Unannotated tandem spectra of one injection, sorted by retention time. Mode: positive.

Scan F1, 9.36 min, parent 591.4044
m/z	591.405	259.162	332.698	233.009	327.999	313.669	397.220	437.224	260.165	252.985
intensity	1000	84	69	62	61	57	56	54	52	51

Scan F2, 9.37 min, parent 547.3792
m/z	547.378	405.213	349.313	227.125	506.235	477.324	395.489	368.695	248.908	262.929
intensity	1000	88	87	82	75	67	61	60	55	55

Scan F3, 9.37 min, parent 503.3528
m/z	503.356	371.163	397.161	489.075	175.949	334.931	279.057	118.039	299.070	358.279
intensity	1000	88	76	64	61	59	56	55	55	53

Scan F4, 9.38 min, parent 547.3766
m/z	547.382	369.288	412.097	466.321	165.936	415.036	512.037	529.367	115.963	236.904
intensity	1000	83	80	77	73	69	69	66	62	60

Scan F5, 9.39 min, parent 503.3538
m/z	503.352	381.201	117.072	231.026	365.180	468.318	184.882	501.339	233.063	489.295
intensity	1000	89	79	79	78	73	70	67	65	64

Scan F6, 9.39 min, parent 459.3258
m/z	459.327	389.252	411.286	294.223	394.326	220.932	117.070	137.008	167.991	176.948
intensity	1000	124	94	89	89	84	77	77	77	77

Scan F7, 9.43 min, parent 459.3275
m/z	459.327	399.198	392.388	203.053	405.169	283.034	148.897	364.302	171.060	271.161
intensity	1000	97	88	83	80	79	74	74	73	71

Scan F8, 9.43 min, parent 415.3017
m/z	415.302	154.066	210.867	203.158	265.942	120.939	221.118	326.254	153.005	116.971
intensity	1000	112	92	86	83	81	81	81	79	76

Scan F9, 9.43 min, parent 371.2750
m/z	371.271	107.099	332.285	327.207	149.138	173.025	312.349	142.940	203.016	253.124
intensity	1000	136	136	115	106	106	101	99	99	99

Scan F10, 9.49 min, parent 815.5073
m/z	815.507	301.215	183.068	329.165	487.251	112.110	370.226	288.184	331.176	375.198
intensity	1000	120	114	111	107	105	105	102	102	98

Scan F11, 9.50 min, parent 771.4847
m/z	771.479	686.379	214.122	371.210	271.141	485.192	97.995	569.510	226.960	348.165
intensity	1000	123	96	96	94	93	91	89	86	86

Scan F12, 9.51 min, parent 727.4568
m/z	727.456	641.339	662.362	328.259	359.079	685.102	228.131	273.144	296.045	397.994
intensity	1000	143	126	122	122	117	110	110	110	110

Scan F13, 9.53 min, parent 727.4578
m/z	727.461	391.203	641.352	378.160	650.556	724.312	388.887	642.360	141.050	309.117
intensity	1000	106	91	90	90	90	84	84	81	79

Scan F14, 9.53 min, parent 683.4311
m/z	683.428	371.162	357.145	597.319	199.093	598.320	153.054	200.097	259.045	274.132
intensity	1000	448	288	217	172	140	110	108	101	97

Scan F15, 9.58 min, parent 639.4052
m/z	639.405	371.155	358.140	365.214	243.119	199.094	303.145	287.136	371.163	142.058
intensity	1000	72	68	67	64	63	57	57	53	47

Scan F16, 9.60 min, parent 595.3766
m/z	595.379	509.271	243.124	566.725	510.277	473.812	199.096	322.154	469.249	188.060
intensity	1000	165	148	118	107	100	96	96	96	92

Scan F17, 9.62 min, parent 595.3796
m/z	595.384	509.269	243.115	155.069	592.382	469.225	333.737	263.155	523.272	510.280
intensity	1000	141	119	74	71	66	54	53	53	52

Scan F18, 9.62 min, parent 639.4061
m/z	639.405	371.170	137.010	127.051	309.275	553.296	287.145	193.065	403.207	554.298
intensity	1000	149	141	88	88	85	78	74	73	73

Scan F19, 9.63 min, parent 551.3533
m/z	551.354	465.239	529.134	373.157	282.733	468.163	436.959	199.092	260.110	498.771
intensity	1000	206	131	122	119	117	108	105	103	103

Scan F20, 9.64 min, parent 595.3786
m/z	595.380	347.168	469.234	155.069	130.079	437.495	158.968	303.137	265.054	547.242
intensity	1000	128	99	75	66	65	64	64	62	62

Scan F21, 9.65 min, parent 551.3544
m/z	551.349	474.336	465.248	303.131	466.250	359.784	461.126	539.586	125.057	205.091
intensity	1000	121	116	113	106	104	99	97	90	90

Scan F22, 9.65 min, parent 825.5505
m/z	825.556	357.150	348.172	358.226	371.155	768.862	495.203	496.085	413.792	515.113
intensity	1000	141	126	119	119	108	106	106	101	97

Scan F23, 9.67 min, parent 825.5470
m/z	825.548	418.876	717.419	811.491	425.136	586.173	161.048	333.974	135.001	437.324
intensity	1000	126	118	109	103	99	97	92	90	84

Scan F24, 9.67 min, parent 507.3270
m/z	507.329	155.066	238.107	422.226	489.302	197.213	109.098	383.152	316.980	130.952
intensity	1000	207	176	155	137	135	123	123	118	116

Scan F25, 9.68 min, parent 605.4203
m/z	605.423	444.055	329.302	183.114	140.986	590.431	372.169	575.176	169.043	378.327
intensity	1000	133	124	118	98	98	96	92	90	90

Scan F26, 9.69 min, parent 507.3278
m/z	507.330	371.161	427.096	421.207	324.025	346.700	112.045	171.117	290.910	155.060
intensity	1000	177	157	121	117	115	113	113	106	104

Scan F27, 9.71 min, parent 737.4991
m/z	737.501	384.909	463.176	362.943	537.813	400.046	423.931	449.942	561.936	693.615
intensity	1000	23	22	20	19	19	18	18	18	18

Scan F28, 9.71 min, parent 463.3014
m/z	463.299	420.222	156.078	324.996	388.216	166.946	419.182	190.071	296.038	179.966
intensity	1000	112	110	104	100	95	95	93	91	89

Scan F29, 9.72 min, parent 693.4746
m/z	693.476	371.160	389.181	566.683	519.332	480.133	578.968	369.284	266.092	673.353
intensity	1000	137	71	49	45	44	44	43	41	41

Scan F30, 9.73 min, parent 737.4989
m/z	737.498	371.160	282.967	635.150	709.567	464.672	143.934	419.170	401.163	411.217
intensity	1000	24	22	20	20	19	19	19	18	18

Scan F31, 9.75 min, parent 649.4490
m/z	649.451	557.735	345.212	403.173	583.502	121.013	146.823	321.229	282.067	302.144
intensity	1000	53	47	47	47	46	45	45	44	44

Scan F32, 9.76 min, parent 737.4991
m/z	737.503	367.260	389.158	695.410	480.167	579.341	383.209	664.484	679.295	366.143
intensity	1000	98	94	87	85	85	83	82	82	78

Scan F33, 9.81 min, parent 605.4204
m/z	605.422	374.427	206.127	561.398	265.070	178.213	230.119	603.688	565.103	215.002
intensity	1000	9	8	8	8	8	8	8	7	7

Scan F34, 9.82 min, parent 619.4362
m/z	619.439	534.347	219.122	262.958	197.026	329.237	482.783	617.488	295.887	287.215
intensity	1000	111	100	100	94	91	91	89	87	85

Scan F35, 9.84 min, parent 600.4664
m/z	392.242	147.117	117.031	439.199	209.104	543.152	227.203	563.125	165.027	274.026
intensity	1000	831	769	754	738	738	723	708	677	677

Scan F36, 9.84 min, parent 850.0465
m/z	808.002	371.165	809.000	299.918	591.394	134.996	371.078	500.997	651.866	173.995
intensity	1000	341	231	192	124	119	112	110	110	107

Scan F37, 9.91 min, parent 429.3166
m/z	429.318	413.268	213.115	125.095	287.131	414.271	187.152	286.231	298.024	263.323
intensity	1000	134	92	85	84	84	81	79	77	76

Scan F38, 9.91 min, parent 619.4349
m/z	619.444	371.164	585.345	248.180	321.247	585.899	355.208	314.201	574.432	306.164
intensity	1000	170	116	113	113	109	105	103	101	99

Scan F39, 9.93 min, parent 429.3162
m/z	429.319	413.273	253.885	109.098	311.295	415.275	239.116	165.110	213.790	320.199
intensity	1000	140	61	53	52	51	50	49	48	48

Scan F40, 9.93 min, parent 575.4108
m/z	575.407	371.162	469.767	321.240	557.778	542.360	297.870	463.232	541.378	562.210
intensity	1000	134	117	113	109	104	96	94	94	94

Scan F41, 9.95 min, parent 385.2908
m/z	385.291	167.008	341.197	381.225	121.110	157.104	219.211	324.226	149.968	152.964
intensity	1000	183	141	127	125	119	116	116	114	114

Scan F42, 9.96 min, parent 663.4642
m/z	663.464	419.174	501.090	137.132	184.896	231.075	367.272	337.209	394.911	270.022
intensity	1000	118	90	85	85	78	77	75	75	72

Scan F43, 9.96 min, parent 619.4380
m/z	619.438	617.431	289.206	603.621	413.226	368.214	281.871	292.107	139.003	506.312
intensity	1000	123	76	66	64	62	60	58	57	56

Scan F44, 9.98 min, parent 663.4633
m/z	663.462	368.214	364.842	373.273	277.941	167.072	387.260	565.968	592.382	199.088
intensity	1000	109	105	105	90	88	88	86	80	78

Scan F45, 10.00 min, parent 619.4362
m/z	619.434	573.135	511.083	371.855	472.176	332.815	611.041	262.884	262.845	475.018
intensity	1000	77	53	52	52	51	51	47	46	42

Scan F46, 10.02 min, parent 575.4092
m/z	575.412	371.161	198.964	311.242	374.173	437.129	529.001	297.255	399.198	156.071
intensity	1000	118	90	88	78	75	70	66	64	62

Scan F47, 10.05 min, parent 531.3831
m/z	531.385	350.267	95.088	347.675	245.078	341.233	473.921	259.004	339.874	320.990
intensity	1000	71	69	69	65	64	60	58	58	57

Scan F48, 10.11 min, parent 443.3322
m/z	443.334	231.959	255.044	189.123	161.111	156.992	244.915	254.767	266.319	132.080
intensity	1000	94	89	81	79	78	78	76	76	74

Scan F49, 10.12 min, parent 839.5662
m/z	839.563	521.184	375.263	415.186	753.068	639.472	196.943	371.174	259.048	543.143
intensity	1000	126	113	113	113	109	107	107	105	105

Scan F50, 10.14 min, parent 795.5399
m/z	795.541	224.128	568.428	222.116	464.304	340.157	759.516	791.198	224.094	668.086
intensity	1000	91	56	51	48	46	46	46	44	44

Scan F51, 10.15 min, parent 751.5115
m/z	751.516	711.964	675.773	355.292	451.227	415.207	708.216	261.920	372.172	383.236
intensity	1000	138	103	90	78	76	76	73	71	68

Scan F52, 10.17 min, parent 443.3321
m/z	443.331	142.940	373.272	354.245	184.958	246.146	299.900	300.828	413.306	162.999
intensity	1000	173	106	91	90	88	84	82	82	78

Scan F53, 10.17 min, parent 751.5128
m/z	751.517	749.985	493.142	628.647	729.416	399.083	597.090	190.936	375.182	693.630
intensity	1000	38	35	35	32	30	29	28	28	28

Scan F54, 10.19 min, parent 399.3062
m/z	399.305	396.453	164.902	356.098	218.148	225.042	137.134	105.070	287.860	373.184
intensity	1000	156	126	126	113	111	109	98	96	96

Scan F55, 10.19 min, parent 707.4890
m/z	707.488	371.165	665.526	459.200	401.177	479.296	687.380	688.623	318.858	318.829
intensity	1000	34	30	27	25	25	24	23	23	22

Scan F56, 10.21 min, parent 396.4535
m/z	396.453	284.329	368.107	229.076	156.178	389.303	172.209	184.228	184.209	381.181
intensity	1000	355	234	225	216	208	199	195	190	190

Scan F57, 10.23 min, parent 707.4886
m/z	707.489	371.166	372.150	300.883	425.210	683.613	325.054	532.872	535.595	643.898
intensity	1000	51	27	24	24	22	20	20	20	20

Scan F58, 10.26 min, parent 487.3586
m/z	487.362	384.153	365.136	419.179	240.985	437.189	401.169	290.099	337.237	258.994
intensity	1000	130	127	118	96	94	91	86	84	82

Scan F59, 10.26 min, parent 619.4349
m/z	619.439	567.825	178.998	582.790	220.932	610.018	132.103	311.252	198.022	382.784
intensity	1000	36	28	28	27	27	27	27	26	26

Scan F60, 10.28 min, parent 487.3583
m/z	487.361	365.145	401.163	383.151	419.183	385.229	258.990	238.091	194.942	418.815
intensity	1000	163	140	129	127	115	106	102	94	90

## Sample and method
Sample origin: Psychotria acuminata
Acquired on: impact
Study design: Leaf extracts of several Rubiaceae species (Psychotria, Palicourea, Coussarea) were profiled by LC-MS for metabolite comparison across species. Samples were run at different dilutions with several biological replicates per species.
Preparation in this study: Plant extracts analysed at 10x, 20x or 100x dilution by LC-MS/MS on a Bruker impact QTOF.
Dose: 100x dilution
Material: plant extract
Data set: Psychotria Plant Extracts
MassIVE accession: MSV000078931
